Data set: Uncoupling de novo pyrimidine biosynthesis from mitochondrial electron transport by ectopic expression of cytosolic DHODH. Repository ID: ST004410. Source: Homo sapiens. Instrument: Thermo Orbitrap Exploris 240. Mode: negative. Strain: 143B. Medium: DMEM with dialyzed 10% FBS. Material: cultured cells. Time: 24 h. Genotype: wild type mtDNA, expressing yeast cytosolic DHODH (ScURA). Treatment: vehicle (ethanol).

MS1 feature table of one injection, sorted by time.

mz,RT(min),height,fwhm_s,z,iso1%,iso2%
750.708,15.20,1.5e5,10,-,-,-
469.824,15.20,1.5e5,10,-,-,-
89.043,15.20,1.3e5,26,-,-,-
143.108,15.20,8.9e4,5,-,-,-
166.957,15.22,1.5e6,4,-,-,-
350.869,15.22,1.0e6,25,-,-,-
206.950,15.22,1.0e6,4,-,-,-
80.012,15.22,1.0e6,10,-,-,-
312.914,15.22,5.2e5,17,-,-,-
522.806,15.22,5.2e5,15,-,-,-
454.832,15.22,4.0e5,21,-,-,-
363.859,15.22,3.4e5,12,-,-,-
562.798,15.22,3.3e5,13,-,-,-
462.819,15.22,2.7e5,26,-,-,-
840.699,15.22,2.2e5,18,-,-,-
662.739,15.22,2.0e5,13,-,-,-
856.673,15.22,1.5e5,7,-,-,-
185.118,15.22,1.3e5,9,-,-,-
651.746,15.22,9.1e4,9,-,-,-
294.904,15.23,7.7e5,20,-,-,-
408.854,15.23,5.7e5,11,-,-,-
375.868,15.23,4.8e5,11,-,-,-
495.805,15.23,3.8e5,8,-,-,-
409.837,15.23,3.7e5,16,-,-,-
707.734,15.23,2.2e5,10,-,-,-
636.758,15.23,1.3e5,9,-,-,-
593.783,15.25,2.8e5,16,-,-,-
715.721,15.25,1.5e5,8,-,-,-
342.882,15.25,1.5e5,11,-,-,-
85.030,15.25,1.5e5,18,-,-,-
400.867,15.26,1.3e6,22,-,-,-
334.896,15.26,1.2e6,23,-,-,-
401.850,15.26,6.4e5,12,-,-,-
61.000,15.26,5.4e5,11,-,-,-
373.867,15.26,3.7e5,15,-,-,-
383.855,15.26,2.1e5,17,-,-,-
515.802,15.26,1.8e5,5,-,-,-
567.801,15.26,1.8e5,11,-,-,-
82.030,15.26,1.6e5,31,-,-,-
93.001,15.26,8.4e4,5,-,-,-
558.795,15.28,3.0e5,5,-,-,-
340.881,15.28,2.9e5,18,-,-,-
470.806,15.28,1.7e5,18,-,-,-
699.746,15.28,1.5e5,12,-,-,-
529.774,15.28,1.2e5,14,-,-,-
440.860,15.30,7.2e5,18,-,-,-
347.885,15.30,3.8e5,18,-,-,-
601.770,15.30,3.4e5,15,-,-,-
648.766,15.30,2.5e5,9,-,-,-
612.796,15.30,2.3e5,16,-,-,-
90.971,15.30,2.0e5,7,-,-,-
627.751,15.30,1.9e5,16,-,-,-
674.726,15.30,1.9e5,18,-,-,-
404.869,15.30,1.7e5,9,-,-,-
297.244,15.30,1.7e5,27,-,-,-
434.836,15.31,5.5e5,16,-,-,-
546.825,15.31,2.0e5,21,-,-,-
568.784,15.31,1.9e5,14,-,-,-
592.764,15.31,1.8e5,10,-,-,-
759.697,15.31,1.3e5,7,-,-,-
582.756,15.31,1.3e5,6,-,-,-
60.990,15.33,6.0e5,8,-,-,-
734.734,15.33,1.7e5,13,-,-,-
87.045,15.33,1.4e5,31,-,-,-
216.925,15.33,1.3e5,13,-,-,-
381.854,15.34,4.0e5,18,-,-,-
499.827,15.34,1.4e5,9,-,-,-
393.863,15.36,5.8e5,13,-,-,-
367.881,15.36,4.2e5,14,-,-,-
479.831,15.36,3.8e5,12,-,-,-
506.832,15.36,3.3e5,19,-,-,-
654.752,15.36,2.3e5,19,-,-,-
621.766,15.36,1.3e5,20,-,-,-
521.823,15.36,1.3e5,9,-,-,-
268.924,15.37,6.2e5,25,-,-,-
364.877,15.37,4.8e5,35,-,-,-
470.841,15.37,4.6e5,26,-,-,-
446.845,15.37,3.7e5,13,-,-,-
426.849,15.37,3.3e5,17,-,-,-
536.813,15.37,3.1e5,21,-,-,-
680.734,15.37,2.9e5,13,-,-,-
646.765,15.37,2.5e5,8,-,-,-
389.840,15.37,2.3e5,3,-,-,-
399.848,15.37,2.2e5,10,-,-,-
427.832,15.37,2.0e5,21,-,-,-
507.814,15.37,1.9e5,20,-,-,-
664.760,15.37,1.5e5,11,-,-,-
586.778,15.37,1.4e5,9,-,-,-
96.009,15.37,8.2e4,8,-,-,-
487.818,15.39,5.3e5,10,-,-,-
419.845,15.39,2.7e5,6,-,-,-
452.831,15.39,2.7e5,21,-,-,-
566.782,15.39,2.7e5,10,-,-,-
541.783,15.39,2.4e5,21,-,-,-
287.899,15.39,1.8e5,7,-,-,-
472.827,15.39,1.8e5,8,-,-,-
450.810,15.39,1.6e5,12,-,-,-
61.005,15.39,1.6e5,20,-,-,-
237.134,15.39,1.4e5,21,-,-,-
513.800,15.41,3.3e5,12,-,-,-
574.769,15.41,3.1e5,19,-,-,-
533.796,15.41,2.8e5,23,-,-,-
396.845,15.41,2.7e5,14,-,-,-
320.885,15.41,1.9e5,16,-,-,-
505.813,15.41,1.6e5,12,-,-,-
116.929,15.42,5.1e5,6,-,-,-
194.906,15.42,3.8e5,12,-,-,-
324.885,15.42,2.9e5,24,-,-,-
460.818,15.44,2.4e5,28,-,-,-
658.751,15.44,2.3e5,28,-,-,-
61.000,15.45,6.1e5,6,-,-,-
60.987,15.45,3.6e5,6,-,-,-
480.814,15.45,3.3e5,14,-,-,-
85.030,15.45,1.7e5,21,-,-,-
404.869,15.45,1.7e5,8,-,-,-
374.849,15.45,1.5e5,14,-,-,-
460.829,15.45,9.3e4,9,-,-,-
430.849,15.47,3.8e5,33,-,-,-
407.836,15.47,2.8e5,12,-,-,-
521.787,15.47,2.1e5,28,-,-,-
525.809,15.47,1.8e5,13,-,-,-
83.025,15.48,5.9e5,7,-,-,-
468.805,15.48,3.0e5,7,-,-,-
539.782,15.48,1.7e5,12,-,-,-
582.769,15.48,1.4e5,8,-,-,-
131.071,15.48,1.3e5,12,-,-,-
342.895,15.50,3.0e5,30,-,-,-
478.841,15.50,1.4e5,14,-,-,-
162.960,15.52,8.4e5,8,-,-,-
552.787,15.52,2.8e5,41,-,-,-
115.076,15.52,8.5e4,6,-,-,-
101.061,15.53,1.5e6,56,-,-,-
486.815,15.53,3.3e5,34,-,-,-
547.768,15.53,1.6e5,12,-,-,-
291.899,15.53,1.4e5,6,-,-,-
502.789,15.56,1.4e5,19,-,-,-
236.931,15.59,9.0e5,61,-,-,-
446.823,15.59,4.0e5,26,-,-,-
380.851,15.59,3.9e5,24,-,-,-
298.906,15.59,3.1e5,28,-,-,-
494.815,15.59,2.6e5,23,-,-,-
488.801,15.59,2.2e5,28,-,-,-
102.056,15.59,1.7e5,48,-,-,-
396.825,15.59,1.7e5,21,-,-,-
608.740,15.59,1.2e5,7,-,-,-
60.986,15.61,5.6e5,10,-,-,-
415.822,15.61,2.4e5,9,-,-,-
220.887,15.61,2.0e5,12,-,-,-
566.794,15.61,1.7e5,22,-,-,-
688.733,15.61,1.4e5,16,-,-,-
143.071,15.61,1.2e5,11,-,-,-
274.887,15.63,4.4e5,33,-,-,-
224.166,15.63,1.9e5,26,-,-,-
74.025,15.63,1.9e5,27,-,-,-
462.797,15.63,1.9e5,13,-,-,-
157.123,15.63,1.7e5,41,-,-,-
293.176,15.63,1.3e5,15,-,-,-
404.832,15.63,1.2e5,13,-,-,-
184.961,15.64,1.7e5,33,-,-,-
420.841,15.66,1.8e5,8,-,-,-
590.743,15.66,1.3e5,6,-,-,-
338.897,15.66,1.0e5,9,-,-,-
162.960,15.67,6.5e5,10,-,-,-
340.858,15.67,2.9e5,17,-,-,-
568.762,15.67,1.5e5,18,-,-,-
60.991,15.69,7.0e5,4,-,-,-
216.925,15.69,1.5e5,4,-,-,-
582.768,15.69,1.1e5,10,-,-,-
78.959,15.70,3.7e5,55,-,-,-
598.743,15.70,1.5e5,14,-,-,-
165.041,15.72,1.3e5,11,-,-,-
454.822,15.74,2.5e5,24,-,-,-
89.043,15.74,1.4e5,14,-,-,-
299.027,15.74,1.2e5,11,-,-,-
226.863,15.75,4.1e5,47,-,-,-
478.841,15.75,2.4e5,15,-,-,-
652.768,15.77,2.0e5,24,-,-,-
290.861,15.77,1.6e5,11,-,-,-
139.976,15.77,1.3e5,7,-,-,-
60.968,15.77,1.3e5,7,-,-,-
258.913,15.78,7.8e5,53,-,-,-
83.025,15.78,4.2e5,12,-,-,-
106.041,15.78,4.2e5,9,-,-,-
86.025,15.78,1.5e5,5,-,-,-
182.931,15.78,1.1e5,8,-,-,-
234.936,15.82,2.0e5,16,-,-,-
184.961,15.82,1.7e5,38,-,-,-
212.913,15.83,4.7e5,42,-,-,-
234.895,15.83,2.5e5,39,-,-,-
470.796,15.83,1.7e5,11,-,-,-
257.240,15.83,1.5e5,45,-,-,-
438.848,15.85,3.8e5,37,-,-,-
185.118,15.86,1.7e5,27,-,-,-
297.244,15.86,1.5e5,44,-,-,-
171.103,15.88,2.4e5,43,-,-,-
157.087,15.88,1.3e5,18,-,-,-
89.043,15.91,1.6e5,8,-,-,-
314.879,15.91,1.1e5,9,-,-,-
156.946,15.93,1.4e6,44,-,-,-
614.812,15.93,2.7e5,29,-,-,-
